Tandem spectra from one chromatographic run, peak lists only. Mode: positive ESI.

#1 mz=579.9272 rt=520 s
MZ | 81.032 | 115.113 | 173.150 | 185.133 | 214.161 | 231.199 | 243.172 | 272.696 | 559.464 | 560.484
RA | 37 | 79 | 100 | 59 | 52 | 63 | 71 | 50 | 41 | 39

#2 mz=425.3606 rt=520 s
MZ | 90.982 | 105.069 | 117.090 | 137.133 | 171.160 | 192.012 | 237.104 | 423.116 | 423.340 | 425.361
RA | 10 | 6 | 12 | 7 | 6 | 7 | 7 | 8 | 12 | 100

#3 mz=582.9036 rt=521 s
MZ | 87.046 | 115.111 | 173.151 | 174.154 | 240.884 | 283.266 | 301.215 | 579.928 | 581.396 | 582.906
RA | 7 | 9 | 12 | 9 | 9 | 9 | 8 | 33 | 13 | 100

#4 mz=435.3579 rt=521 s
MZ | 98.984 | 194.996 | 196.976 | 198.987 | 210.988 | 212.967 | 229.000 | 247.009 | 267.170 | 433.302
RA | 100 | 8 | 7 | 7 | 8 | 8 | 15 | 7 | 8 | 14

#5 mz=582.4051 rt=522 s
MZ | 115.112 | 173.150 | 185.134 | 233.179 | 243.176 | 284.268 | 301.217 | 571.926 | 579.908 | 582.404
RA | 15 | 16 | 14 | 9 | 22 | 9 | 10 | 10 | 10 | 100

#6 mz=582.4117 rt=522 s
MZ | 115.113 | 117.090 | 154.116 | 214.155 | 227.198 | 312.305 | 387.264 | 579.930 | 580.405 | 582.407
RA | 18 | 15 | 8 | 9 | 18 | 10 | 8 | 21 | 10 | 100

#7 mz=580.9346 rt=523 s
MZ | 87.043 | 115.111 | 185.133 | 227.202 | 229.169 | 283.260 | 301.211 | 559.367 | 559.468 | 579.355
RA | 50 | 100 | 66 | 42 | 39 | 43 | 53 | 40 | 41 | 53

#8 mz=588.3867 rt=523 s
MZ | 227.054 | 227.203 | 308.292 | 309.279 | 310.317 | 536.370 | 581.435 | 585.438 | 586.401 | 588.386
RA | 13 | 44 | 21 | 15 | 18 | 12 | 13 | 15 | 22 | 100

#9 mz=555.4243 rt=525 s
MZ | 79.965 | 87.043 | 89.056 | 227.196 | 233.169 | 245.058 | 536.515 | 553.364 | 553.418 | 555.427
RA | 7 | 8 | 5 | 8 | 5 | 5 | 7 | 8 | 11 | 100

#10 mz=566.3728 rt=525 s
MZ | 85.099 | 87.045 | 227.198 | 265.249 | 282.278 | 283.267 | 284.287 | 310.312 | 547.501 | 566.371
RA | 19 | 19 | 26 | 77 | 26 | 35 | 18 | 56 | 18 | 100

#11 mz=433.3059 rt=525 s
MZ | 98.983 | 194.991 | 198.989 | 213.007 | 216.988 | 229.001 | 247.007 | 267.087 | 431.353 | 433.300
RA | 100 | 10 | 13 | 23 | 10 | 35 | 13 | 17 | 15 | 66

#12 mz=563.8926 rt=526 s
MZ | 115.110 | 227.199 | 265.257 | 282.281 | 283.274 | 310.312 | 547.518 | 548.533 | 561.336 | 562.313
RA | 30 | 35 | 76 | 100 | 58 | 38 | 21 | 21 | 48 | 24

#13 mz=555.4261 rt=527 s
MZ | 127.145 | 149.096 | 282.286 | 283.282 | 316.256 | 371.103 | 385.733 | 552.272 | 553.350 | 555.421
RA | 5 | 6 | 6 | 6 | 8 | 11 | 9 | 6 | 11 | 100

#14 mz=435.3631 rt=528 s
MZ | 98.983 | 116.994 | 182.991 | 194.994 | 197.010 | 213.006 | 214.988 | 228.998 | 267.090 | 433.303
RA | 100 | 7 | 3 | 4 | 9 | 10 | 6 | 4 | 5 | 19

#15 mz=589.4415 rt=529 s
MZ | 115.110 | 117.090 | 173.153 | 175.134 | 199.169 | 227.208 | 233.173 | 308.295 | 310.309 | 587.546
RA | 26 | 100 | 33 | 39 | 37 | 27 | 37 | 47 | 50 | 26

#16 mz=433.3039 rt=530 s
MZ | 98.984 | 116.996 | 194.996 | 196.971 | 197.012 | 197.973 | 198.991 | 213.006 | 229.001 | 247.015
RA | 100 | 11 | 8 | 8 | 12 | 8 | 7 | 14 | 14 | 6

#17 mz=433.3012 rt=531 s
MZ | 98.984 | 116.993 | 194.995 | 197.012 | 198.993 | 210.989 | 213.008 | 228.999 | 431.352 | 433.298
RA | 100 | 10 | 17 | 11 | 14 | 11 | 14 | 13 | 12 | 49

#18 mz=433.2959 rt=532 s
MZ | 98.984 | 194.995 | 197.008 | 210.989 | 213.008 | 229.006 | 247.008 | 352.176 | 431.352 | 433.293
RA | 100 | 28 | 28 | 13 | 19 | 24 | 11 | 10 | 10 | 83

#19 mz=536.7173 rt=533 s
MZ | 117.092 | 165.165 | 186.118 | 233.179 | 239.146 | 281.301 | 282.282 | 299.305 | 371.080 | 503.816
RA | 13 | 11 | 14 | 11 | 14 | 16 | 100 | 11 | 14 | 11

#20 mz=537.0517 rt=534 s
MZ | 81.031 | 87.042 | 117.090 | 176.138 | 215.150 | 260.189 | 281.294 | 282.279 | 283.283 | 299.304
RA | 16 | 27 | 40 | 16 | 13 | 16 | 22 | 100 | 16 | 30

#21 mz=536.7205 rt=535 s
MZ | 117.090 | 175.134 | 195.810 | 281.300 | 282.279 | 283.288 | 299.308 | 302.769 | 421.237 | 534.465
RA | 11 | 33 | 12 | 21 | 100 | 22 | 16 | 11 | 14 | 17

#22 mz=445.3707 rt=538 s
MZ | 137.063 | 156.835 | 162.901 | 181.053 | 276.990 | 283.150 | 285.232 | 420.666 | 443.290 | 443.333
RA | 22 | 27 | 25 | 35 | 27 | 28 | 27 | 24 | 74 | 100

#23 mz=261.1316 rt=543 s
MZ | 85.101 | 136.071 | 139.025 | 165.113 | 229.148 | 261.128
RA | 9 | 6 | 7 | 10 | 11 | 100

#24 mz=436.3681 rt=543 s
MZ | 85.106 | 98.983 | 99.122 | 113.133 | 116.994 | 227.201 | 253.155 | 271.091 | 317.255 | 372.903
RA | 4 | 100 | 4 | 6 | 22 | 3 | 4 | 3 | 4 | 3

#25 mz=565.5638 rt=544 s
MZ | 117.093 | 215.146 | 282.281 | 283.281 | 299.309 | 310.307 | 327.340 | 562.333 | 563.387 | 565.566
RA | 16 | 18 | 53 | 23 | 15 | 53 | 19 | 14 | 22 | 100

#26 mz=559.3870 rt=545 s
MZ | 81.030 | 117.090 | 124.087 | 186.127 | 215.146 | 233.171 | 505.349 | 556.378 | 557.372 | 559.382
RA | 31 | 71 | 18 | 20 | 45 | 21 | 18 | 23 | 15 | 100

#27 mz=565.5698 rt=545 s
MZ | 117.092 | 281.300 | 282.280 | 299.300 | 309.323 | 310.310 | 311.315 | 327.343 | 563.375 | 565.566
RA | 14 | 7 | 38 | 9 | 24 | 43 | 16 | 18 | 9 | 100

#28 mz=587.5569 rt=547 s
MZ | 87.046 | 117.093 | 150.136 | 199.121 | 285.308 | 308.297 | 311.955 | 584.364 | 586.050 | 587.549
RA | 11 | 7 | 8 | 7 | 7 | 9 | 7 | 10 | 13 | 100

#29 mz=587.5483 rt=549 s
MZ | 89.058 | 142.076 | 281.112 | 308.295 | 419.118 | 420.122 | 421.256 | 475.184 | 584.552 | 587.553
RA | 4 | 4 | 5 | 10 | 5 | 5 | 7 | 4 | 4 | 100

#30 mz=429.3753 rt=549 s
MZ | 85.102 | 149.098 | 151.076 | 167.067 | 179.075 | 219.133 | 371.171 | 427.302 | 427.773 | 429.373
RA | 11 | 17 | 20 | 14 | 12 | 12 | 11 | 96 | 13 | 100

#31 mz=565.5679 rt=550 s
MZ | 281.295 | 282.280 | 283.282 | 299.307 | 300.305 | 309.326 | 310.311 | 311.315 | 327.337 | 565.568
RA | 10 | 51 | 11 | 13 | 3 | 14 | 56 | 11 | 11 | 100

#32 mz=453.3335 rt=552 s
MZ | 87.040 | 187.037 | 188.042 | 215.164 | 216.162 | 284.813 | 451.203 | 451.292 | 451.344 | 453.336
RA | 9 | 55 | 26 | 8 | 10 | 20 | 18 | 11 | 9 | 100

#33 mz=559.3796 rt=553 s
MZ | 117.087 | 197.125 | 203.132 | 252.284 | 282.281 | 487.344 | 542.509 | 556.909 | 557.416 | 559.377
RA | 14 | 14 | 16 | 14 | 21 | 15 | 15 | 29 | 15 | 100

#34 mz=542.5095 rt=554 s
MZ | 87.043 | 166.127 | 233.172 | 252.266 | 270.276 | 299.240 | 311.150 | 524.499 | 525.505 | 539.534
RA | 100 | 24 | 35 | 37 | 55 | 30 | 24 | 92 | 30 | 28

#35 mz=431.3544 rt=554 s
MZ | 90.976 | 98.986 | 165.057 | 165.088 | 167.071 | 177.092 | 195.103 | 429.306 | 429.377 | 431.353
RA | 11 | 20 | 9 | 22 | 36 | 14 | 8 | 21 | 46 | 100

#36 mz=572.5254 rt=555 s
MZ | 87.042 | 117.090 | 227.200 | 233.172 | 265.260 | 282.283 | 300.290 | 554.518 | 555.517 | 572.529
RA | 21 | 50 | 26 | 28 | 19 | 55 | 42 | 97 | 23 | 100

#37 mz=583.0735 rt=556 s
MZ | 99.080 | 117.090 | 175.132 | 282.284 | 331.216 | 579.887 | 580.383 | 580.551 | 581.367 | 581.440
RA | 9 | 15 | 11 | 9 | 9 | 10 | 9 | 8 | 20 | 100

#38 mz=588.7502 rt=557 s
MZ | 117.093 | 121.098 | 149.863 | 161.079 | 175.112 | 178.106 | 186.124 | 561.373 | 566.628 | 586.429
RA | 100 | 49 | 49 | 49 | 51 | 56 | 89 | 68 | 53 | 53

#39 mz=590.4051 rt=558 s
MZ | 87.043 | 117.090 | 175.135 | 186.121 | 310.312 | 587.056 | 587.418 | 587.552 | 588.555 | 590.406
RA | 5 | 4 | 12 | 6 | 7 | 5 | 5 | 100 | 40 | 17

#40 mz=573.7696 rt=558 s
MZ | 81.029 | 117.091 | 175.134 | 176.136 | 186.124 | 227.200 | 233.174 | 264.268 | 300.287 | 554.511
RA | 12 | 31 | 70 | 11 | 27 | 100 | 20 | 13 | 16 | 13

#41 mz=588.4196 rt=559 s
MZ | 95.083 | 97.104 | 117.090 | 158.118 | 260.201 | 273.195 | 331.726 | 389.249 | 558.022 | 585.435
RA | 59 | 57 | 100 | 54 | 57 | 64 | 74 | 71 | 63 | 53

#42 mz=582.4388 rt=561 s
MZ | 117.087 | 137.097 | 175.134 | 273.190 | 281.251 | 296.263 | 310.302 | 429.288 | 580.556 | 582.446
RA | 8 | 9 | 8 | 10 | 12 | 11 | 8 | 8 | 9 | 100

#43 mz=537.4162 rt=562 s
MZ | 251.175 | 281.299 | 282.280 | 299.303 | 307.089 | 311.316 | 534.344 | 535.268 | 535.329 | 537.411
RA | 9 | 42 | 96 | 21 | 8 | 9 | 9 | 16 | 18 | 100

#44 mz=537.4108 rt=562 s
MZ | 99.116 | 140.906 | 281.300 | 282.280 | 283.287 | 299.303 | 327.208 | 355.071 | 489.805 | 537.418
RA | 7 | 7 | 20 | 94 | 10 | 10 | 7 | 8 | 8 | 100

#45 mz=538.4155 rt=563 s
MZ | 153.011 | 281.297 | 282.279 | 283.284 | 285.022 | 299.304 | 345.978 | 489.798 | 536.273 | 538.414
RA | 9 | 34 | 100 | 13 | 8 | 24 | 8 | 11 | 10 | 54

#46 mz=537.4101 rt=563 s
MZ | 161.874 | 198.910 | 216.196 | 281.296 | 282.279 | 283.276 | 299.306 | 314.024 | 535.267 | 537.410
RA | 5 | 8 | 6 | 17 | 38 | 11 | 12 | 5 | 8 | 100

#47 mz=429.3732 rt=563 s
MZ | 135.084 | 151.076 | 165.091 | 166.092 | 177.094 | 191.108 | 219.138 | 233.149 | 427.303 | 429.374
RA | 8 | 9 | 70 | 8 | 8 | 9 | 9 | 9 | 55 | 100

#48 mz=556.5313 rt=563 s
MZ | 124.086 | 158.098 | 177.112 | 270.279 | 327.202 | 538.526 | 553.436 | 554.359 | 554.432 | 556.532
RA | 24 | 16 | 19 | 30 | 20 | 31 | 19 | 17 | 32 | 100

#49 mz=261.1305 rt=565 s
MZ | 83.047 | 136.078 | 190.985 | 231.035 | 245.155 | 261.133
RA | 9 | 6 | 6 | 4 | 6 | 100

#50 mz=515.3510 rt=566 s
MZ | 111.113 | 147.063 | 185.945 | 286.878 | 353.860 | 469.437 | 487.370 | 512.473 | 513.374 | 515.357
RA | 6 | 6 | 6 | 7 | 7 | 7 | 5 | 6 | 14 | 100

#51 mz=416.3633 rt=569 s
MZ | 80.947 | 135.075 | 151.077 | 152.082 | 178.852 | 191.106 | 192.110 | 295.243 | 387.327 | 416.363
RA | 10 | 8 | 51 | 9 | 7 | 15 | 8 | 7 | 7 | 100

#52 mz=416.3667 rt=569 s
MZ | 80.946 | 151.074 | 152.076 | 177.092 | 191.110 | 205.116 | 229.162 | 246.160 | 399.244 | 416.365
RA | 4 | 53 | 6 | 4 | 10 | 8 | 4 | 4 | 4 | 100

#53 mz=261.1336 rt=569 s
MZ | 133.028 | 174.039 | 231.034 | 232.029 | 261.131
RA | 9 | 10 | 9 | 6 | 100

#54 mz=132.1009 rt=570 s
MZ | 86.070 | 86.096 | 121.963 | 132.101
RA | 11 | 100 | 4 | 77

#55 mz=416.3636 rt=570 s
MZ | 80.950 | 145.103 | 150.067 | 151.075 | 152.079 | 176.086 | 177.095 | 178.090 | 191.105 | 416.365
RA | 5 | 5 | 10 | 31 | 10 | 5 | 8 | 3 | 9 | 100

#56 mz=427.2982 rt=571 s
MZ | 121.103 | 163.116 | 165.088 | 177.089 | 191.119 | 219.141 | 275.199 | 385.354 | 423.827 | 425.288
RA | 45 | 33 | 100 | 48 | 50 | 35 | 42 | 36 | 41 | 43

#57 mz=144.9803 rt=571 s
MZ | 121.966 | 131.963 | 144.980
RA | 100 | 13 | 31

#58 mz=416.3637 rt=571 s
MZ | 80.946 | 119.077 | 150.070 | 151.074 | 177.088 | 191.107 | 205.123 | 215.139 | 315.150 | 416.364
RA | 5 | 5 | 12 | 44 | 8 | 12 | 8 | 6 | 4 | 100

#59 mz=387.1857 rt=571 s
MZ | 97.063 | 217.158 | 236.243 | 327.012 | 341.191 | 345.128 | 362.164 | 371.231 | 385.256 | 385.350
RA | 18 | 24 | 16 | 18 | 50 | 17 | 18 | 20 | 100 | 32

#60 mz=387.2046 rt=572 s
MZ | 133.089 | 189.170 | 284.150 | 341.196 | 341.336 | 367.274 | 380.954 | 385.211 | 385.256 | 385.302
RA | 15 | 15 | 15 | 41 | 16 | 14 | 18 | 14 | 100 | 37

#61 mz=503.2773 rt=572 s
MZ | 99.078 | 242.118 | 348.992 | 361.183 | 378.680 | 457.279 | 465.270 | 475.695 | 501.321 | 503.280
RA | 7 | 6 | 7 | 7 | 8 | 22 | 6 | 6 | 15 | 100

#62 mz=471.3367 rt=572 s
MZ | 133.087 | 175.135 | 190.903 | 250.259 | 251.027 | 289.123 | 318.795 | 468.441 | 469.397 | 471.330
RA | 6 | 7 | 11 | 6 | 7 | 6 | 6 | 5 | 6 | 100

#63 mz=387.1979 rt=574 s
MZ | 93.068 | 135.126 | 136.122 | 207.028 | 341.200 | 384.297 | 384.942 | 385.260 | 385.288 | 387.197
RA | 6 | 6 | 5 | 6 | 12 | 6 | 5 | 20 | 19 | 100

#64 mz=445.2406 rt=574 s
MZ | 107.969 | 158.191 | 180.116 | 193.076 | 289.288 | 308.298 | 314.799 | 443.246 | 443.299 | 445.240
RA | 9 | 6 | 8 | 7 | 6 | 8 | 7 | 12 | 24 | 100

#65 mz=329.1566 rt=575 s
MZ | 114.091 | 116.071 | 133.059 | 134.990 | 149.124 | 163.902 | 327.221 | 327.258 | 327.377 | 329.158
RA | 5 | 5 | 6 | 5 | 12 | 9 | 7 | 5 | 4 | 100

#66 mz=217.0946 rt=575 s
MZ | 80.952 | 145.055
RA | 100 | 53

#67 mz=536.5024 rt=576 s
MZ | 243.086 | 252.266 | 264.277 | 272.255 | 281.296 | 282.275 | 299.309 | 359.180 | 363.172 | 519.494
RA | 17 | 20 | 20 | 18 | 32 | 100 | 38 | 17 | 16 | 22

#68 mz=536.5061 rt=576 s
MZ | 264.268 | 265.274 | 281.297 | 282.280 | 283.282 | 299.306 | 300.311 | 518.496 | 519.493 | 536.502
RA | 50 | 14 | 43 | 100 | 15 | 22 | 17 | 57 | 20 | 49

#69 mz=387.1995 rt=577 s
MZ | 97.061 | 212.218 | 215.122 | 225.046 | 270.088 | 299.060 | 341.130 | 385.255 | 385.286 | 387.199
RA | 3 | 9 | 6 | 4 | 4 | 7 | 4 | 29 | 8 | 100

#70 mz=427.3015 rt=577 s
MZ | 97.101 | 109.098 | 135.079 | 149.095 | 165.093 | 177.100 | 201.131 | 205.124 | 283.159 | 427.305
RA | 15 | 9 | 14 | 13 | 28 | 10 | 10 | 14 | 8 | 100

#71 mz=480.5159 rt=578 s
MZ | 98.984 | 101.046 | 161.070 | 228.236 | 256.265 | 285.193 | 359.237 | 477.686 | 478.530 | 480.513
RA | 7 | 5 | 5 | 8 | 16 | 6 | 7 | 5 | 6 | 100

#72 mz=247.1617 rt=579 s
MZ | 80.947 | 124.088 | 165.115 | 189.111 | 201.088 | 206.141 | 230.166
RA | 6 | 100 | 6 | 7 | 10 | 10 | 6

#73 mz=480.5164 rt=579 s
MZ | 99.081 | 158.995 | 171.099 | 191.905 | 208.916 | 228.233 | 256.265 | 261.799 | 310.293 | 480.514
RA | 6 | 4 | 5 | 5 | 4 | 8 | 7 | 4 | 4 | 100

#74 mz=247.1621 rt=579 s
MZ | 124.046 | 124.087 | 125.078 | 165.114 | 206.118 | 228.185
RA | 7 | 100 | 6 | 17 | 8 | 6

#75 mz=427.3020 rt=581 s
MZ | 163.111 | 165.088 | 175.110 | 201.133 | 203.112 | 219.144 | 233.144 | 239.996 | 385.301 | 427.306
RA | 9 | 25 | 10 | 6 | 8 | 7 | 7 | 8 | 7 | 100

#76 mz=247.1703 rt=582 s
MZ | 107.056 | 124.087 | 125.069 | 125.092 | 148.085 | 149.087 | 165.107 | 204.127 | 206.136 | 235.894
RA | 5 | 100 | 7 | 14 | 14 | 8 | 10 | 8 | 8 | 5

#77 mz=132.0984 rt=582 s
MZ | 86.095 | 87.098 | 97.007 | 100.012 | 109.020 | 121.974 | 122.971 | 132.101
RA | 100 | 4 | 10 | 6 | 5 | 5 | 5 | 70

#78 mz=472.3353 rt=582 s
MZ | 80.948 | 81.069 | 154.082 | 252.057 | 307.170 | 311.146 | 346.260 | 363.174 | 469.329 | 470.321
RA | 55 | 46 | 45 | 46 | 55 | 51 | 43 | 62 | 100 | 58

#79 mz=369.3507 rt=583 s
MZ | 80.944 | 109.100 | 137.135 | 161.131 | 175.148 | 245.231 | 257.231 | 313.296 | 355.078 | 369.353
RA | 11 | 17 | 11 | 12 | 12 | 19 | 13 | 12 | 12 | 100

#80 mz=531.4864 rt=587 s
MZ | 159.116 | 169.016 | 339.320 | 363.174 | 365.116 | 367.786 | 507.817 | 528.402 | 529.345 | 531.490
RA | 8 | 11 | 8 | 9 | 8 | 9 | 8 | 9 | 23 | 100

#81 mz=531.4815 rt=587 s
MZ | 126.086 | 252.107 | 273.262 | 277.139 | 307.115 | 426.806 | 492.995 | 523.487 | 529.546 | 531.485
RA | 8 | 8 | 6 | 8 | 6 | 7 | 6 | 10 | 11 | 100

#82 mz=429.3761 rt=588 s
MZ | 163.112 | 164.085 | 165.090 | 166.094 | 187.113 | 205.119 | 233.158 | 247.169 | 427.302 | 429.372
RA | 8 | 9 | 63 | 8 | 7 | 13 | 13 | 7 | 67 | 100

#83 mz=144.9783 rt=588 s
MZ | 87.046 | 116.972 | 117.059 | 121.966 | 122.969 | 131.962 | 144.980
RA | 6 | 5 | 3 | 100 | 5 | 15 | 24

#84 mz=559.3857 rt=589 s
MZ | 87.044 | 124.084 | 138.871 | 198.245 | 377.246 | 516.325 | 556.345 | 556.543 | 557.407 | 559.381
RA | 18 | 7 | 9 | 7 | 8 | 9 | 8 | 9 | 9 | 100

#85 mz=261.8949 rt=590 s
MZ | 176.019 | 192.103 | 206.103 | 217.053 | 217.095 | 220.106 | 243.880 | 256.892 | 258.308 | 260.191
RA | 78 | 55 | 90 | 40 | 47 | 45 | 43 | 100 | 40 | 40

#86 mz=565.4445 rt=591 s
MZ | 281.297 | 282.282 | 299.306 | 309.324 | 310.308 | 562.344 | 562.536 | 563.327 | 563.378 | 565.446
RA | 7 | 22 | 5 | 5 | 23 | 14 | 7 | 6 | 12 | 100

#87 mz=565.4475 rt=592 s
MZ | 158.131 | 282.281 | 283.284 | 310.309 | 311.317 | 327.349 | 562.343 | 563.339 | 563.385 | 565.445
RA | 6 | 67 | 6 | 20 | 7 | 6 | 14 | 18 | 7 | 100

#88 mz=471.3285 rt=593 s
MZ | 126.096 | 158.959 | 261.152 | 335.331 | 424.460 | 425.291 | 426.987 | 468.344 | 469.224 | 471.332
RA | 7 | 11 | 7 | 10 | 7 | 7 | 6 | 8 | 8 | 100

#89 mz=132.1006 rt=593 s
MZ | 86.096 | 97.010 | 110.913 | 115.966 | 121.957 | 132.102
RA | 100 | 4 | 3 | 4 | 4 | 35

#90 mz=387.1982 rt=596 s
MZ | 89.059 | 241.099 | 340.963 | 341.190 | 361.826 | 372.106 | 373.235 | 385.254 | 385.286 | 387.198
RA | 3 | 4 | 3 | 14 | 3 | 4 | 3 | 13 | 7 | 100

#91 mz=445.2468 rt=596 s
MZ | 81.072 | 107.969 | 135.102 | 177.014 | 364.979 | 399.234 | 425.331 | 443.290 | 443.339 | 445.241
RA | 8 | 10 | 9 | 8 | 9 | 12 | 9 | 12 | 43 | 100

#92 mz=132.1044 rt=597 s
MZ | 86.096 | 100.012
RA | 100 | 4

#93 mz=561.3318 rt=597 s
MZ | 87.043 | 137.137 | 279.234 | 282.275 | 310.296 | 325.789 | 479.328 | 559.381 | 559.506 | 561.326
RA | 8 | 10 | 18 | 9 | 8 | 9 | 8 | 100 | 27 | 85

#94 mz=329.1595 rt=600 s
MZ | 85.100 | 95.084 | 124.089 | 136.969 | 141.117 | 207.128 | 252.919 | 263.883 | 305.003 | 329.157
RA | 8 | 7 | 6 | 5 | 6 | 7 | 6 | 16 | 8 | 100

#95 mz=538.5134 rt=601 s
MZ | 145.105 | 252.267 | 264.266 | 265.269 | 282.279 | 299.305 | 444.380 | 520.509 | 521.506 | 536.439
RA | 14 | 21 | 100 | 23 | 34 | 13 | 20 | 55 | 27 | 23

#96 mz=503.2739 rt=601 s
MZ | 283.258 | 297.070 | 457.282 | 459.271 | 473.038 | 484.910 | 485.462 | 491.493 | 500.330 | 500.421
RA | 23 | 22 | 100 | 25 | 25 | 27 | 24 | 27 | 26 | 33

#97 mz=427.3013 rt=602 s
MZ | 90.976 | 142.119 | 164.114 | 165.085 | 380.308 | 382.304 | 409.262 | 424.448 | 425.453 | 427.303
RA | 15 | 9 | 7 | 10 | 12 | 7 | 6 | 6 | 6 | 100

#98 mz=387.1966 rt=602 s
MZ | 133.095 | 169.021 | 247.042 | 294.981 | 339.337 | 341.194 | 371.223 | 385.254 | 385.291 | 387.199
RA | 6 | 4 | 4 | 5 | 7 | 18 | 5 | 31 | 16 | 100

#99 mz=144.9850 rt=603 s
MZ | 114.954 | 121.965 | 122.964 | 123.966 | 131.961 | 144.981
RA | 3 | 100 | 5 | 9 | 12 | 31

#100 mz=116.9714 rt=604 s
MZ | 74.937 | 92.947 | 116.970
RA | 51 | 39 | 100

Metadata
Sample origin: Homo sapiens
Instrument: maXis
Study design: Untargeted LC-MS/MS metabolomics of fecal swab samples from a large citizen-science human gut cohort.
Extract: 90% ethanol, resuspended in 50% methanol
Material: feces
Data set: AmericanGut3K dataset
